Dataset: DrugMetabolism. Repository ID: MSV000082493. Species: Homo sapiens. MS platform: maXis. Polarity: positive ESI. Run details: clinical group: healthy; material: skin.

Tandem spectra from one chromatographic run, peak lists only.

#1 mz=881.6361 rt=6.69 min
vs (above 50% of base peak)	233.1719	175.1290	117.0862
s (15-50%)	262.1955	291.2164	159.1325	349.2576	166.1258	204.1514	217.1810	465.3439	320.2392	207.1441	309.2755	157.1210	99.0769	115.0685	87.0368

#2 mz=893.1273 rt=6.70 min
vs (above 50% of base peak)	215.1450	175.1294	244.1658	117.0863	273.1886	186.1202	331.2263	679.4636	302.2055	862.6109	233.1717
s (15-50%)	621.4200	360.2521	863.1110	447.3071	101.0901	418.2921	389.2691

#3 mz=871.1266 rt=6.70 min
vs (above 50% of base peak)	871.1254
s (15-50%)	679.4597	117.0847	737.4957	175.1326	447.2921	157.1161	215.1411	868.6555	622.4214	244.1656
m (4-15%)	331.2223	505.3409	273.1838	563.3668	796.5372	387.2322	738.5130

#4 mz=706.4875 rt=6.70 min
vs (above 50% of base peak)	706.4839
s (15-50%)	117.0867	175.1301	233.1738	108.0811	115.0710
m (4-15%)	166.1242	137.1031	99.0757	702.9944	101.0909	291.2155	157.1185	365.1360	262.1938	425.3074	704.8236	207.1481

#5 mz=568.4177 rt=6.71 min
vs (above 50% of base peak)	108.0809	117.0874	233.1735	137.1034	166.1251
s (15-50%)	175.1306	485.3801	565.5693	204.1507	87.0393	101.0933	99.0770	118.0899	411.3611	231.1585
m (4-15%)	407.3021	486.3775	291.2160

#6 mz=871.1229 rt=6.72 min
vs (above 50% of base peak)	871.1287
s (15-50%)	447.2923	505.3363	737.5090	273.1856	117.0853	621.4174	186.1223	868.6414	679.4660	795.5430	217.1773	302.2072	159.1369	563.3850	233.1696	157.1168	389.2478

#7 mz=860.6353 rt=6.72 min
vs (above 50% of base peak)	244.1647	302.2059	215.1435	117.0867	273.1852	186.1203	175.1318	233.1722
s (15-50%)	858.5801	859.0768	795.5440	389.2549	563.3785	447.2912	621.4186	679.4643	737.5043	157.1179

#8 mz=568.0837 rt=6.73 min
vs (above 50% of base peak)	108.0812	117.0868	175.1319	137.1029
s (15-50%)	233.1724	166.1250	485.3810	157.1207	115.0682	99.0736	87.0381	291.2177
m (4-15%)	486.3823	79.0576	425.3119	566.5727	367.2750	195.1464

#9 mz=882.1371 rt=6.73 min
vs (above 50% of base peak)	233.1744	175.1277	291.2155
s (15-50%)	166.1258	117.0865	262.1958	137.1035	320.2386	101.0917	159.1335	217.1771	157.1194	204.1515	99.0754	349.2630	215.1636	309.2817	880.5885

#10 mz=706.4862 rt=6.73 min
vs (above 50% of base peak)	706.4844
s (15-50%)	117.0865	233.1735	175.1309	99.0735	166.1248
m (4-15%)	108.0804	101.0912	115.0701	137.1008	291.2141	365.1403	702.9952	87.0366	679.4615	704.8274	407.3018	505.3367

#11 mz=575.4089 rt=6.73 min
vs (above 50% of base peak)	117.0845	175.1335	233.1761	166.1238	389.2513
s (15-50%)	137.1023	108.0827	186.1211	505.3253	273.1848	195.1464	115.0720	215.1423	447.2912	563.3807	99.0733	195.8051	87.0413

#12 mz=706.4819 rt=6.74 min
vs (above 50% of base peak)	706.4832
s (15-50%)	117.0866	175.1312	233.1732	115.0711	99.0761	108.0805	166.1260
m (4-15%)	137.1026	291.2174	157.1190	101.0902	195.1470	704.8302	704.4936	87.0379	365.1369	702.9883

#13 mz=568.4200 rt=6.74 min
vs (above 50% of base peak)	117.0870	108.0807
s (15-50%)	175.1308	115.0707	166.1255	233.1734	87.0391	137.1042	485.3806	99.0753
m (4-15%)	565.5651	204.1538	157.1171	565.4756	101.0904	291.2167	176.1352	118.0882

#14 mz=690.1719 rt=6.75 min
vs (above 50% of base peak)	108.0816	175.1312	117.0854	137.1027	233.1757	166.1237
s (15-50%)	195.1476	186.1206	115.0697	157.1194	563.3743	447.2946	273.1899	159.1340	679.4641	291.2135	235.1621	302.2072

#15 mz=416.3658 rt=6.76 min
vs (above 50% of base peak)	416.3661
s (15-50%)	151.0721
m (4-15%)	191.1005	152.0538
w (below 4%)	177.0908	152.0757	205.1210	233.9884	336.8220	192.1155	206.1269	317.2488	137.0555	352.0055	370.9997	381.7773	249.0807	331.1783

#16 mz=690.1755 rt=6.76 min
vs (above 50% of base peak)	117.0864	175.1301	233.1723	108.0811	166.1251	505.3407
s (15-50%)	215.1484	137.1022	186.1210	253.8467	195.1458	447.2929	244.1633	273.1887	389.2492	87.0377	291.2149	157.1195

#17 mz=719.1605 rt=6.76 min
vs (above 50% of base peak)	717.4586
s (15-50%)	186.1225	233.1752	101.0917	621.4250	117.0857	175.1291	679.4687	302.2071	663.4607	409.2676	115.0692	551.3263	447.2882
m (4-15%)	157.1196	99.0763	467.3132	344.9080

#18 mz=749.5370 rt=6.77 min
vs (above 50% of base peak)	117.0859	175.1328
s (15-50%)	227.2025	108.0799	99.0764	233.1707	115.0709	166.1249	87.0365	283.2596	137.1018	157.1192	244.1667	207.1447	217.1781	159.1368	214.1364	273.1934

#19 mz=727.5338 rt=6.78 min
vs (above 50% of base peak)	725.5855	117.0864	101.0900
s (15-50%)	159.1337	103.0704	175.1306	99.0732	217.1744	269.2446	608.3943	233.1729	724.5626
m (4-15%)	160.1386	166.1250	724.9841	204.1535	291.2169	456.2548

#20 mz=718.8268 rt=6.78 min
vs (above 50% of base peak)	159.1365	175.1280	663.4574	157.1207	679.4594	371.2481	715.5564	117.0848	621.4166	525.3665	496.8308	525.8595	551.3281	398.3929	505.3376	99.0753	186.1196	273.1851

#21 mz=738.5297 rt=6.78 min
vs (above 50% of base peak)	117.0857	175.1287	217.1796	159.1342
s (15-50%)	233.1733	99.0749	115.0721	101.0917	137.1045	81.0252	166.1217	108.0812	291.2158	157.1199	87.0391	269.2453	241.2130	133.0805

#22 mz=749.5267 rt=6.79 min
vs (above 50% of base peak)	749.5215	117.0865
s (15-50%)	101.0898	81.0236	233.1730	175.1309	166.1270	115.0715	215.1469	273.1858	283.2635	269.2468
m (4-15%)	137.1027	108.0823	227.2003	563.3724	217.1741	273.1566

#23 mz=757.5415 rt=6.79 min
vs (above 50% of base peak)	117.0869	159.1347	233.1726
s (15-50%)	269.2455	175.1294	467.8093	753.5881	754.5911	467.3105	409.2611	755.6089	267.1745	99.0762	217.1801	583.3931	349.2601	496.3378	186.1216

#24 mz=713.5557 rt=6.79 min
vs (above 50% of base peak)	713.5499	117.0865	711.5714	233.1741
s (15-50%)	175.1303	115.0694	137.1028	108.0798	87.0389	679.4597	291.2166	621.4178	99.0755	711.4909	215.1437	186.1222	389.2469	505.3290

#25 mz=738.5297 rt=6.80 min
vs (above 50% of base peak)	159.1348	175.1306	117.0861
s (15-50%)	233.1736	265.1883	217.1783	101.0918	115.0691	236.1667	207.1449	269.2487	99.0742	166.1270	241.2155	195.1455	291.2125
m (4-15%)	87.0371	133.0835

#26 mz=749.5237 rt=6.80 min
vs (above 50% of base peak)	749.5219	175.1313
s (15-50%)	117.0872	195.1474	227.1971	233.1720	217.1809	115.0703	166.1251	159.1331	101.0898	157.1184	283.2616	99.0753	137.1050	215.1498
m (4-15%)	291.2144	563.3770

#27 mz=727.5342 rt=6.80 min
vs (above 50% of base peak)	725.5933	117.0887	233.1727	217.1782
s (15-50%)	175.1295	159.1325	101.0917	81.0260	725.4794	664.4630	166.1255	663.4615	685.4346	145.1200	349.2591	724.4838	724.9736
m (4-15%)	118.0864

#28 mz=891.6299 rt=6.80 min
vs (above 50% of base peak)	355.0678
s (15-50%)	371.0984	299.0626	429.0902	302.2047	244.1661	445.1223	273.1837	887.5847	356.0667	175.1337	888.6033	863.1140	115.0696	679.4590	186.1210	503.1144	372.1049

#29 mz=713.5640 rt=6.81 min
vs (above 50% of base peak)	713.5535	175.1313	117.0875
s (15-50%)	108.0799	711.5737	233.1720	137.1052	195.1468	710.4799	186.1218	215.1443	505.3399	563.3758	389.2553	447.3001	291.2191	101.0911	87.0386

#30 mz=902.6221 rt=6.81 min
vs (above 50% of base peak)	902.6188
m (4-15%)	900.1470	99.0752	175.1276	133.0812	225.0700	563.3749	244.1640	679.4575	737.4723	159.1345	900.6389	851.5654	899.6235	899.7186	854.5821	186.1195	447.2927

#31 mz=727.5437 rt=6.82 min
vs (above 50% of base peak)	725.5893	159.1361
s (15-50%)	117.0858	175.1295	233.1761	217.1775	157.1199	166.1267
m (4-15%)	115.0714	725.4861	291.2189	196.1504	725.8207	425.3104	262.1960	118.0906	207.1501	725.1551

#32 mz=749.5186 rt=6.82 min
vs (above 50% of base peak)	749.5223	233.1739	117.0864
s (15-50%)	175.1315	101.0910	159.1326	283.2654	747.0451	137.1026	166.1250	217.1804	115.0712	108.0803	81.0255	227.1976	195.1466	563.3759	157.1139

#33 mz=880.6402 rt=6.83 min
vs (above 50% of base peak)	175.1299	291.2161	117.0866	233.1717	262.1951
s (15-50%)	99.0759	349.2559	204.1517	157.1192	166.1261	87.0381	137.1031	159.1356	309.2852	108.0843	115.0678	101.0897	378.2793

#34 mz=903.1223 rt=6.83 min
vs (above 50% of base peak)	903.1254
s (15-50%)	901.6125
m (4-15%)	900.1399	900.7053	901.1377	679.4615	900.6311	273.1946	159.1346	621.4147	793.5425	899.6666	117.0858	175.1357	563.3705	680.4533	737.4828
w (below 4%)	133.0832

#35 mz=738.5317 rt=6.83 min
vs (above 50% of base peak)	117.0848	175.1306	159.1340	233.1739	217.1752
s (15-50%)	291.2135	178.1215	137.1049	101.0898	255.1572	108.0810	265.1893	87.0396	241.2136	195.1457	160.1388	133.0855	221.1368

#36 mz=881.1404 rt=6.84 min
vs (above 50% of base peak)	175.1293	233.1726	117.0858	291.2170	262.1945	115.0685
s (15-50%)	101.0910	166.1231	108.0801	137.1025	204.1507	159.1371	99.0748	320.2364	349.2589	157.1192	224.1701	309.2767

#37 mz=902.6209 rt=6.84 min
vs (above 50% of base peak)	902.6229
m (4-15%)	900.1484	900.6466	175.1271	302.2055	331.2265
w (below 4%)	283.2615	679.4596	737.5176	899.6454	854.5913	215.1445	217.1816	117.0880	738.5165	255.2341	273.1878	680.4716

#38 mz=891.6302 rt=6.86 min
vs (above 50% of base peak)	244.1637	117.0862	175.1324	215.1437	888.1050	273.1854	186.1207	679.4648	157.1201	355.0677
s (15-50%)	888.5981	233.1726	302.7063	389.2547	302.2038	101.0908	447.2938	99.0745

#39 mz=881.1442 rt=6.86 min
vs (above 50% of base peak)	175.1299	233.1737	291.2158
s (15-50%)	117.0859	262.1943	166.1251	204.1532	195.1487	157.1175	108.0806	425.3081	99.0764	349.2625	291.7210	137.1023	320.2302	407.3105
m (4-15%)	173.1158

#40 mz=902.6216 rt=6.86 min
vs (above 50% of base peak)	902.6219
m (4-15%)	900.6528	900.1394	117.0855
w (below 4%)	283.2621	186.1194	853.5544	505.3337	563.3783	737.4891	622.4245	175.1281	157.1186	447.2981	899.6836	853.5936	679.4634	187.1234

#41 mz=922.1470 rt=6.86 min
vs (above 50% of base peak)	175.1302	563.3808	679.4620	215.1439	273.1861	737.5014	447.2942	331.2317	505.3393	117.0867	115.0688	101.0903	233.1731
s (15-50%)	255.2315	186.1214	157.1207	244.1645	389.2538

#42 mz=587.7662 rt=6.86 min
vs (above 50% of base peak)	117.0864	108.0808	175.1326
s (15-50%)	233.1737	166.1253	137.1011	157.1189	115.0703	101.0899	79.0576
m (4-15%)	309.2224	204.1525	195.1478	99.0737	251.1803	87.0371	425.3127	523.3828

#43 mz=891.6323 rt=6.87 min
vs (above 50% of base peak)	215.1425	302.2061	117.0863	273.1861	175.1301	888.0990	186.1208	233.1717	244.1626	331.2275	887.6076	679.4590
s (15-50%)	737.5035	115.0708	563.3759	99.0753	157.1191	888.6073

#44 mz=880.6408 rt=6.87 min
vs (above 50% of base peak)	233.1749	175.1296	117.0870	291.2170
s (15-50%)	137.1029	262.1945	204.1512	108.0808	87.0370	166.1244	157.1208	115.0697	349.2598	101.0942	159.1332	99.0751	195.1442
m (4-15%)	367.2699

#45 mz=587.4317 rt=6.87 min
vs (above 50% of base peak)	117.0867	108.0808	137.1027	175.1329	233.1759
s (15-50%)	87.0367	291.2126	99.0736	166.1268
m (4-15%)	157.1211	176.1341	115.0676	425.3083	349.2580	79.0574	196.1306	234.1831	542.3990

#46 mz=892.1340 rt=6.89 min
vs (above 50% of base peak)	175.1301	117.0866	244.1652	302.2059	273.1869	186.1219	215.1431	233.1732	795.5414	331.2265	157.0987
s (15-50%)	302.7081	563.3815	291.2143	505.3406	621.4174	737.5101	888.0945

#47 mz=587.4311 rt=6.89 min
vs (above 50% of base peak)	108.0807	117.0866	175.1297	137.1029
s (15-50%)	233.1740	115.0697	367.2732	176.1335	99.0741	166.1226	195.1458
m (4-15%)	234.1784	87.0397	204.1534	157.1156	79.0589	349.2535	231.1586

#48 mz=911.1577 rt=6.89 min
vs (above 50% of base peak)	117.0864	175.1306	233.1731	101.0903
s (15-50%)	291.2144	349.2571	157.1219	137.1034	108.0796	217.1808	907.6550	204.1548	541.3940	907.5768	159.1359	367.2719	425.3163	195.1560

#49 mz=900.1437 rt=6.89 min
vs (above 50% of base peak)	900.1464
s (15-50%)	175.1319	283.2623	255.2317	159.1337	186.1202	101.0930	233.1747	217.1730	897.6669	795.5286	505.3408	207.1456	275.2172	256.2305	244.1627	621.4138	898.1670

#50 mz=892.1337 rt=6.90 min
vs (above 50% of base peak)	175.1321	244.1644	117.0858	273.1870	215.1435	302.2072	233.1733	331.2280	186.1220	157.1202	447.2956
s (15-50%)	159.1349	679.4603	737.5018	389.2576	563.3773	115.0695	291.2151

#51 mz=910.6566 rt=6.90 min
vs (above 50% of base peak)	175.1308	233.1726
s (15-50%)	291.2185	117.0855	137.1038	166.1251	108.0819	320.2379	157.1177	101.0907	204.1503	283.2595	159.1346	115.0715	262.1947	99.0759	255.2328	349.2588

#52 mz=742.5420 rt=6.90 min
vs (above 50% of base peak)	117.0871	175.1305	233.1733
s (15-50%)	108.0816	159.1347	115.0700	741.0178	291.2174	157.1178	195.1452	166.1206	137.1019	87.0375	204.1547
m (4-15%)	740.5130	101.0935	349.2617	133.0812

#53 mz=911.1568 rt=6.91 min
vs (above 50% of base peak)	233.1732	117.0866	175.1305	291.2164
s (15-50%)	157.1208	255.2309	204.1535	137.1025	159.1340	262.1944	349.2539	283.2646	101.0896	115.0707	541.3972	300.2216	291.7184	320.2409

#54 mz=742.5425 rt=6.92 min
vs (above 50% of base peak)	175.1305	117.0876	233.1725
s (15-50%)	166.1241	115.0732	137.1032	108.0813	157.1192	349.2587	741.0089	291.2168	217.1798	740.5237	407.3002	195.1443	87.0362	99.0749
m (4-15%)	283.2618

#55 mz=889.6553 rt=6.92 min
vs (above 50% of base peak)	117.0864	302.2064	283.2621	175.1306	215.1436	186.1204	273.1851	621.4176	447.2947	233.1727
s (15-50%)	159.1353	244.1670	115.0701	157.1196	795.5418	737.4935	389.2510	291.2181

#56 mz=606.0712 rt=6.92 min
vs (above 50% of base peak)	227.1980	193.7690	175.1292
s (15-50%)	203.0900	328.1783	213.1177	233.1759	108.0806	232.1121	115.0720	99.0742	386.2227	157.1197	137.1053	117.0855	261.1389	357.7011	228.2010

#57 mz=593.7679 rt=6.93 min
vs (above 50% of base peak)	137.1026	108.0812	233.1711	117.0851	175.1307
s (15-50%)	101.0872	166.1241	234.8350	99.0740	196.1377	159.1342	215.1682	224.1677	273.1870	215.8260	310.3113	505.3381	299.0568

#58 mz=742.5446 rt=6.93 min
vs (above 50% of base peak)	117.0870	175.1312
s (15-50%)	233.1733	137.1032	159.1351	101.0902	166.1240	108.0796
m (4-15%)	115.0693	740.5041	87.0387	291.2220	217.1802	176.1334	157.1205	204.1533	224.1660	118.0901

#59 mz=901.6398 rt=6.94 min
vs (above 50% of base peak)	255.2328
s (15-50%)	283.2648	899.6351	133.0795	899.1480	87.0381	217.1772	101.0920	679.4589	159.1347	221.1371	89.0541	177.1107	323.2324	167.1315	291.2129	196.1568
m (4-15%)	353.2259

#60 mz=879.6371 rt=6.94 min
vs (above 50% of base peak)	233.1736	175.1306	117.0862	291.2161	262.1949
s (15-50%)	137.1028	204.1524	115.0709	108.0812	159.1360	157.1192	101.0908	349.2568	99.0751	166.1253	195.1467	320.2380
m (4-15%)	425.3100

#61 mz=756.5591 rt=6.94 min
vs (above 50% of base peak)	175.1309	159.1374	133.0821	117.0868	217.1787
s (15-50%)	233.1692	89.0543	101.0901	371.2240	269.2478	115.0726	215.1633	295.2600	383.3575	137.1098	108.0839	349.2599	176.1340

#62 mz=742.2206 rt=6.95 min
vs (above 50% of base peak)	117.0862	175.1298
s (15-50%)	233.1728	115.0713	291.2168	166.1270	108.0815	99.0747	137.1041	204.1503	195.1466	159.1356	740.5153
m (4-15%)	87.0387	157.1221	349.2566	101.0898	289.2007

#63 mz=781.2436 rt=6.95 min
vs (above 50% of base peak)	117.0858	175.1311
s (15-50%)	159.1357	233.1735	217.1778	166.1272	115.0709	157.1207	101.0896	291.2153	267.2272	137.1039	108.0821	87.0372
m (4-15%)	204.1486	779.0456	99.0746	195.1478

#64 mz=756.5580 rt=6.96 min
vs (above 50% of base peak)	175.1308	159.1332	117.0844	217.1780
s (15-50%)	233.1737	295.2648	101.0907	291.2184	87.0389	133.0822	99.0753	87.0750	267.2310	269.2454	204.1555
m (4-15%)	177.1098	275.2162	371.2318

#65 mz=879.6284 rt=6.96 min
vs (above 50% of base peak)	175.1304	233.1727	117.0865
s (15-50%)	291.2150	262.1942	137.1029	204.1523	115.0703	108.0810	157.1190	166.1249	101.0910	159.1354	349.2596	99.0753	320.2381
m (4-15%)	195.1465	367.2699

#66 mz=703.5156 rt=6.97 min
vs (above 50% of base peak)	117.0865	175.1305	233.1737	108.0807
s (15-50%)	283.2628	137.1037	115.0715	159.1347	291.2171	101.0906	269.2478	99.0763	166.1231	157.1175	349.2639	217.1763
m (4-15%)	195.1454	87.0392

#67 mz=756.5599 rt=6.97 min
vs (above 50% of base peak)	159.1364	117.0860	175.1297
s (15-50%)	101.0904	217.1822	295.2609	269.2478	233.1719	752.6236	176.1324	161.1134	115.0716	383.3697	305.8757
m (4-15%)	583.9074	267.2297	157.1196	307.2604

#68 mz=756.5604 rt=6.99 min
vs (above 50% of base peak)	159.1340	117.0863	101.0910	217.1780
s (15-50%)	175.1325	233.1726	295.2592	754.0176	269.2478	267.2322	754.5237	753.5258
m (4-15%)	325.2181	218.1831	291.2175	302.2098	409.7618	371.2277

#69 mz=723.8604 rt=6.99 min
vs (above 50% of base peak)	117.0859	175.1290	663.4543
s (15-50%)	664.4606	108.0794	607.3917	262.1925	283.2648	233.1699	166.1269	608.4005	495.2638	291.2146	407.2986	115.0708	217.1780	551.3428	552.3542

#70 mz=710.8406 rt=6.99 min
vs (above 50% of base peak)	175.1310	117.0873	233.1746	707.5859	159.1316
s (15-50%)	166.1244	291.2149	108.0801	133.0836	115.0688	708.5817	99.0742	269.2451	447.2884	101.0899	137.1039	327.1993	176.1315

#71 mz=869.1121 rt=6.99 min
vs (above 50% of base peak)	283.2638
s (15-50%)	255.2302	175.1326	284.2659	101.0896	201.1087	217.1782	89.0545	233.1709
m (4-15%)	159.1323	117.0837	81.0257	177.1065	87.0743	161.1179	309.2807	333.2695	256.2287

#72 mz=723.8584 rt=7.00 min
vs (above 50% of base peak)	663.4495	117.0866
s (15-50%)	664.4550	175.1322	89.0541	607.3920	551.3307	233.1756	159.1349	283.2633	137.1021	101.0908	291.2177	195.1480	166.1215	269.2470	608.4006	108.0796

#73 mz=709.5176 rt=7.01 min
vs (above 50% of base peak)	269.2464	215.1484	175.1311	117.0860	166.1250	108.0799	233.1730
s (15-50%)	115.0704	707.5836	137.1021	159.1331	291.2154	365.1361	706.8182	383.3648	707.4997	344.2480	133.0833

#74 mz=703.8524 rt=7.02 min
vs (above 50% of base peak)	117.0865	175.1298
s (15-50%)	233.1722	115.0703	283.2635	108.0809	101.0906	99.0762	159.1343	137.1015	166.1222
m (4-15%)	367.2711	269.2482	157.1195	118.0920	365.1340	291.2134	87.0381
